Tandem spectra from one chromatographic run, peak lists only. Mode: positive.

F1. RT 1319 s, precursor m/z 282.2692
picco 247.217: 43
picco 264.260: 10
picco 265.209: 100

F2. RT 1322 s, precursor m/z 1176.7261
picco 255.046: 19
picco 273.083: 16
picco 313.196: 56
picco 401.164: 54
picco 455.310: 24
picco 473.234: 37
picco 513.319: 67
picco 601.352: 45
picco 673.429: 41
picco 713.434: 80
picco 801.532: 35
picco 873.495: 45
picco 913.662: 57
picco 1113.631: 100

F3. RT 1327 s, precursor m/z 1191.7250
picco 675.432: 28
picco 816.461: 40
picco 912.596: 37
picco 919.887: 35
picco 991.643: 58
picco 1013.448: 28
picco 1103.562: 25
picco 1104.562: 51
picco 1106.642: 100
picco 1114.393: 20
picco 1133.593: 34
picco 1147.819: 42
picco 1156.896: 27
picco 1180.312: 29

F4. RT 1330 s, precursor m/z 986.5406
picco 325.267: 4
picco 741.606: 7
picco 759.595: 13
picco 819.576: 18
picco 927.522: 5
picco 951.651: 11
picco 969.532: 100

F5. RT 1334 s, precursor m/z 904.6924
picco 231.179: 19
picco 233.165: 9
picco 289.064: 12
picco 347.282: 9
picco 349.229: 8
picco 405.180: 8
picco 523.517: 6
picco 541.564: 5
picco 882.142: 5
picco 887.669: 100

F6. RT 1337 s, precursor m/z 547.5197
picco 245.217: 6
picco 263.208: 10
picco 268.265: 29
picco 280.244: 100

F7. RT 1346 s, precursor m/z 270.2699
picco 233.241: 7
picco 234.267: 4
picco 235.236: 50
picco 252.315: 10
picco 253.271: 100

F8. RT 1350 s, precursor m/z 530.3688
picco 255.112: 24
picco 313.215: 30
picco 459.316: 11
picco 512.422: 12
picco 513.363: 100

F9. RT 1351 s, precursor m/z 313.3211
picco 111.116: 10
picco 129.003: 49
picco 147.000: 14
picco 183.045: 100
picco 201.078: 52
picco 214.147: 13
picco 241.136: 16
picco 253.153: 13
picco 257.219: 6
picco 267.281: 7
picco 278.349: 13
picco 286.330: 6
picco 295.300: 32
picco 296.212: 26

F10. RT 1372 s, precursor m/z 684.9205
picco 273.151: 8
picco 313.314: 9
picco 314.228: 5
picco 429.177: 9
picco 430.126: 5
picco 476.444: 4
picco 546.238: 14
picco 547.070: 47
picco 566.213: 10
picco 567.088: 34
picco 667.138: 100
picco 668.094: 5

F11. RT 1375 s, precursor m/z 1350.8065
picco 513.446: 11
picco 674.437: 10
picco 713.531: 11
picco 714.522: 15
picco 715.527: 10
picco 874.608: 11
picco 914.660: 17
picco 915.669: 18
picco 1074.772: 15
picco 1075.670: 16
picco 1114.753: 13
picco 1115.739: 23
picco 1314.842: 24
picco 1315.826: 100

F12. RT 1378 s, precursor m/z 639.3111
picco 393.086: 4
picco 394.090: 7
picco 395.092: 7
picco 526.184: 14
picco 527.187: 30
picco 582.246: 22
picco 583.249: 100
picco 639.312: 15

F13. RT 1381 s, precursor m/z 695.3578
picco 221.087: 25
picco 295.303: 40
picco 308.370: 37
picco 359.251: 23
picco 521.591: 18
picco 531.458: 19
picco 610.448: 25
picco 638.162: 37
picco 649.737: 32
picco 657.307: 57
picco 676.694: 66
picco 677.803: 75
picco 678.661: 100
picco 687.006: 77

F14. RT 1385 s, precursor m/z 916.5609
picco 393.087: 6
picco 525.181: 22
picco 581.243: 100
picco 637.306: 31

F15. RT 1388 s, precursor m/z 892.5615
picco 256.264: 13
picco 393.087: 6
picco 525.181: 23
picco 581.243: 100
picco 637.306: 32

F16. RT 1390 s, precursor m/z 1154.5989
picco 419.276: 9
picco 420.210: 7
picco 703.438: 6
picco 704.474: 10
picco 760.473: 17
picco 834.449: 7
picco 854.575: 7
picco 988.548: 24
picco 1004.544: 15
picco 1026.579: 23
picco 1043.755: 6
picco 1044.606: 45
picco 1120.607: 44
picco 1138.591: 100

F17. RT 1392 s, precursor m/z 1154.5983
picco 325.126: 12
picco 419.258: 24
picco 609.434: 11
picco 703.501: 25
picco 741.490: 15
picco 759.434: 30
picco 853.527: 9
picco 893.649: 8
picco 987.646: 35
picco 1003.641: 15
picco 1025.591: 29
picco 1043.576: 47
picco 1119.595: 47
picco 1137.585: 100

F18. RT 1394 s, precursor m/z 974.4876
picco 311.389: 14
picco 462.487: 15
picco 550.576: 10
picco 637.436: 100
picco 645.455: 20
picco 660.406: 4
picco 713.627: 11
picco 800.679: 19
picco 802.867: 7
picco 858.926: 13
picco 911.668: 13
picco 939.043: 10
picco 956.746: 9

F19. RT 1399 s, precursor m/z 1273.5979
picco 525.206: 18
picco 581.293: 52
picco 637.326: 100

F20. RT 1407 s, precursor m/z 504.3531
picco 241.139: 100
picco 287.080: 15
picco 427.300: 13
picco 461.279: 21
picco 486.453: 8
picco 487.312: 42

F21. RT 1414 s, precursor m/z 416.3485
picco 116.053: 100
picco 117.056: 6
picco 128.144: 6
picco 172.116: 70
picco 173.119: 9
picco 231.971: 10
picco 241.967: 5
picco 287.131: 5
picco 297.279: 17

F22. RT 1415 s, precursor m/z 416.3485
picco 172.023: 100
picco 173.112: 14
picco 287.202: 26
picco 297.313: 39
picco 305.178: 26
picco 330.321: 28
picco 331.130: 14
picco 353.406: 16
picco 356.266: 15
picco 357.255: 14
picco 371.262: 13
picco 398.326: 50
picco 399.307: 47
picco 400.352: 13

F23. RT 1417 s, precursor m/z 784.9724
picco 273.105: 6
picco 313.237: 10
picco 314.247: 4
picco 401.245: 5
picco 473.284: 4
picco 513.361: 4
picco 514.378: 6
picco 566.635: 4
picco 646.743: 39
picco 647.518: 8
picco 666.801: 39
picco 667.465: 8
picco 767.108: 100

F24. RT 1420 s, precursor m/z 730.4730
picco 183.067: 6
picco 201.065: 5
picco 255.157: 47
picco 313.268: 72
picco 401.274: 9
picco 455.327: 72
picco 513.408: 100
picco 583.384: 5
picco 641.512: 7
picco 659.434: 7
picco 712.844: 6
picco 713.547: 22

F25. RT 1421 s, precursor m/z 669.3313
picco 181.026: 16
picco 245.094: 7
picco 283.110: 11
picco 313.120: 28
picco 369.183: 100
picco 557.207: 55
picco 613.269: 97
picco 669.332: 48

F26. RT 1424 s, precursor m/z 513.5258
picco 256.247: 54
picco 257.254: 100
picco 258.237: 53
picco 313.223: 7

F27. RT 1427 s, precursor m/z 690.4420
picco 241.146: 100
picco 287.103: 33
picco 427.323: 54
picco 473.259: 81
picco 613.419: 52
picco 672.790: 5
picco 673.478: 8

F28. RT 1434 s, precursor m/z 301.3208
picco 121.014: 39
picco 133.069: 33
picco 147.046: 32
picco 161.047: 73
picco 175.098: 84
picco 189.090: 50
picco 203.183: 52
picco 205.234: 37
picco 217.136: 36
picco 219.247: 56
picco 245.232: 29
picco 255.186: 33
picco 283.229: 100
picco 284.288: 34

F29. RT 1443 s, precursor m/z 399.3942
picco 299.168: 18
picco 354.355: 100
picco 381.346: 15

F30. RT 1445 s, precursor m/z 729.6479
picco 376.339: 100
picco 658.554: 4
picco 711.783: 11
picco 712.776: 6

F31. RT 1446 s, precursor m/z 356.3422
picco 303.376: 4
picco 321.358: 31
picco 338.420: 42
picco 339.361: 100

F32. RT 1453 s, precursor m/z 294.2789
picco 156.112: 4
picco 179.154: 5
picco 182.101: 5
picco 198.210: 5
picco 259.218: 37
picco 265.239: 8
picco 276.258: 7
picco 277.247: 100

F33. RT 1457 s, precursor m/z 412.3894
picco 227.023: 6
picco 352.325: 100
picco 394.371: 30
picco 395.375: 11

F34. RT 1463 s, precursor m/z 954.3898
picco 149.023: 92
picco 199.076: 44
picco 217.086: 32
picco 235.097: 94
picco 303.159: 13
picco 383.113: 100
picco 401.123: 69
picco 433.165: 7
picco 469.186: 51
picco 537.249: 6
picco 617.202: 23
picco 703.275: 13
picco 851.291: 30
picco 937.363: 47

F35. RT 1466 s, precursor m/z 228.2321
picco 175.139: 36
picco 193.167: 82
picco 210.216: 17
picco 211.186: 100

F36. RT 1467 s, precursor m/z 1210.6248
picco 285.144: 19
picco 325.226: 32
picco 419.288: 25
picco 475.366: 24
picco 703.598: 17
picco 759.443: 23
picco 909.588: 13
picco 1025.662: 41
picco 1043.667: 40
picco 1063.762: 24
picco 1081.729: 25
picco 1157.777: 81
picco 1175.724: 100
picco 1193.673: 90

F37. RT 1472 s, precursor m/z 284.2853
picco 247.292: 6
picco 248.286: 12
picco 249.272: 54
picco 266.250: 21
picco 267.277: 100

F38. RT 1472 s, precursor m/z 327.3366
picco 98.984: 100
picco 135.083: 16
picco 142.851: 21
picco 146.064: 18
picco 174.992: 27
picco 255.150: 18
picco 282.279: 55
picco 294.890: 16
picco 327.337: 34

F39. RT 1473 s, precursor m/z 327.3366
picco 113.123: 8
picco 174.936: 22
picco 177.067: 12
picco 215.173: 10
picco 228.224: 46
picco 250.917: 92
picco 253.195: 10
picco 267.217: 31
picco 269.239: 11
picco 281.320: 15
picco 282.309: 59
picco 285.298: 17
picco 309.306: 100
picco 310.323: 43

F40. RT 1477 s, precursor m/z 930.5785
picco 200.987: 4
picco 255.088: 50
picco 313.219: 61
picco 401.231: 15
picco 455.278: 75
picco 513.356: 97
picco 601.406: 7
picco 655.402: 82
picco 713.478: 100
picco 783.399: 9
picco 841.538: 13
picco 913.570: 5

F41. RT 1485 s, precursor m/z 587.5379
picco 282.304: 19
picco 289.322: 9
picco 306.349: 31
picco 420.339: 7
picco 445.728: 10
picco 446.792: 13
picco 489.327: 8
picco 513.352: 9
picco 527.270: 9
picco 528.225: 10
picco 544.591: 9
picco 551.832: 7
picco 569.477: 44
picco 570.415: 100

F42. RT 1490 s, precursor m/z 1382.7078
picco 419.270: 15
picco 569.438: 9
picco 609.425: 4
picco 703.443: 50
picco 853.439: 20
picco 893.610: 7
picco 987.550: 90
picco 1137.601: 16
picco 1271.673: 100
picco 1365.666: 8

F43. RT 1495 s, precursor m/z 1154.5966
picco 1043.623: 7
picco 1068.553: 5
picco 1077.222: 5
picco 1117.903: 4
picco 1123.717: 4
picco 1137.596: 100
picco 1154.584: 96

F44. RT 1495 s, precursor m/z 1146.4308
picco 149.023: 100
picco 193.050: 35
picco 199.075: 42
picco 217.086: 27
picco 235.097: 60
picco 341.065: 24
picco 383.112: 49
picco 401.123: 46
picco 427.140: 26
picco 469.186: 17
picco 575.154: 12
picco 661.229: 18
picco 1043.332: 14
picco 1129.401: 19

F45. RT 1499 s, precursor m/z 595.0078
picco 245.227: 11
picco 248.099: 7
picco 257.175: 7
picco 263.237: 25
picco 264.181: 8
picco 265.252: 6
picco 280.264: 18
picco 282.280: 32
picco 313.236: 77
picco 313.738: 23
picco 344.193: 43
picco 346.208: 100
picco 347.212: 12
picco 362.204: 9

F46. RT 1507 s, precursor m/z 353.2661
picco 109.109: 11
picco 111.123: 7
picco 123.117: 13
picco 137.124: 9
picco 151.085: 26
picco 165.179: 14
picco 167.204: 7
picco 191.230: 6
picco 193.134: 13
picco 295.237: 7
picco 308.317: 100
picco 309.344: 6
picco 335.367: 62
picco 336.365: 100

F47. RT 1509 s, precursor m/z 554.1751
picco 92.893: 5
picco 133.086: 100
picco 141.952: 6
picco 171.900: 5
picco 177.112: 28
picco 236.729: 6
picco 239.056: 6
picco 243.779: 6
picco 327.202: 12
picco 330.726: 5
picco 451.684: 6
picco 471.863: 5

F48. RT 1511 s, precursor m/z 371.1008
picco 116.968: 10
picco 149.045: 6
picco 195.036: 54
picco 266.999: 56
picco 281.052: 12
picco 285.010: 100
picco 299.062: 7
picco 355.070: 80

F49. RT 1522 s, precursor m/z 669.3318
picco 147.117: 4
picco 181.026: 61
picco 189.031: 12
picco 227.047: 11
picco 241.063: 5
picco 245.094: 13
picco 257.058: 5
picco 283.109: 18
picco 313.120: 50
picco 369.183: 100
picco 501.144: 5
picco 557.207: 36
picco 613.269: 26
picco 669.331: 4

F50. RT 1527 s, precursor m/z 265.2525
picco 81.055: 9
picco 95.062: 12
picco 97.082: 9
picco 109.054: 9
picco 111.063: 9
picco 123.099: 7
picco 135.044: 9
picco 137.050: 8
picco 149.078: 8
picco 151.090: 9
picco 163.076: 8
picco 165.131: 7
picco 247.237: 63
picco 248.234: 100

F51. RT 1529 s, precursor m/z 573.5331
picco 187.037: 2
picco 304.259: 4
picco 425.488: 2
picco 426.479: 2
picco 433.933: 39
picco 488.501: 3
picco 514.475: 2
picco 529.206: 2
picco 538.692: 4
picco 555.557: 14
picco 556.557: 9
picco 557.583: 3
picco 573.525: 100

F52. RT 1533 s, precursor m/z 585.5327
picco 213.243: 15
picco 235.200: 15
picco 270.732: 15
picco 304.334: 77
picco 445.010: 26
picco 450.516: 16
picco 487.446: 34
picco 488.331: 18
picco 525.450: 15
picco 527.635: 15
picco 567.482: 31
picco 568.560: 39
picco 569.411: 31
picco 574.258: 100

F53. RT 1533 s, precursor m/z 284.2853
picco 247.235: 5
picco 248.275: 8
picco 249.252: 53
picco 266.299: 13
picco 267.277: 100

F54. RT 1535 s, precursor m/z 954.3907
picco 149.023: 72
picco 199.076: 52
picco 217.086: 27
picco 235.097: 65
picco 303.159: 9
picco 383.113: 59
picco 401.123: 100
picco 433.164: 10
picco 451.173: 5
picco 469.186: 25
picco 617.202: 24
picco 703.276: 12
picco 851.291: 34
picco 937.364: 79

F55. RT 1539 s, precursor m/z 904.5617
picco 241.146: 67
picco 301.126: 32
picco 315.197: 14
picco 427.325: 24
picco 441.316: 77
picco 501.302: 100
picco 623.552: 11
picco 627.480: 71
picco 629.456: 11
picco 641.463: 62
picco 687.414: 93
picco 827.530: 82
picco 886.629: 9
picco 887.697: 13

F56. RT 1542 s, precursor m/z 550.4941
picco 198.115: 28
picco 226.159: 9
picco 243.191: 73
picco 244.208: 5
picco 308.350: 17
picco 336.391: 5
picco 353.401: 100
picco 354.395: 12
picco 532.505: 5

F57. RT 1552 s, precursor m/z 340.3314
picco 134.970: 7
picco 248.242: 20
picco 265.323: 9
picco 266.321: 50
picco 281.271: 7
picco 284.228: 7
picco 296.329: 33
picco 298.227: 8
picco 309.356: 18
picco 312.372: 7
picco 322.312: 49
picco 323.345: 22
picco 324.373: 8
picco 340.328: 100

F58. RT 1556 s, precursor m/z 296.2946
picco 128.042: 6
picco 142.087: 7
picco 156.085: 7
picco 170.088: 6
picco 198.169: 6
picco 212.186: 8
picco 226.177: 7
picco 240.198: 8
picco 247.223: 18
picco 261.205: 10
picco 265.242: 14
picco 278.267: 12
picco 279.229: 69
picco 296.297: 100

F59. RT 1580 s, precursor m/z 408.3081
picco 94.026: 15
picco 150.089: 12
picco 164.105: 18
picco 178.120: 17
picco 192.136: 10
picco 206.152: 14
picco 221.175: 17
picco 248.162: 29
picco 249.166: 22
picco 250.178: 100
picco 266.173: 58
picco 267.176: 39
picco 268.178: 11
picco 408.306: 20

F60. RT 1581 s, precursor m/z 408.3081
picco 220.104: 17
picco 221.119: 90
picco 222.118: 20
picco 248.106: 9
picco 249.127: 32
picco 250.123: 100
picco 266.141: 71
picco 267.124: 5
picco 294.111: 6
picco 334.297: 8
picco 362.322: 72
picco 390.362: 4
picco 406.277: 46

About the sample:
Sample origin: Homo sapiens
Mass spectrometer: LTQ Orbitrap Velos
This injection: material: Calu-3 2B4 cells; method: lipidomics, positive mode; treatment: icMERS-CoV infection; time: 12 hours
Dataset: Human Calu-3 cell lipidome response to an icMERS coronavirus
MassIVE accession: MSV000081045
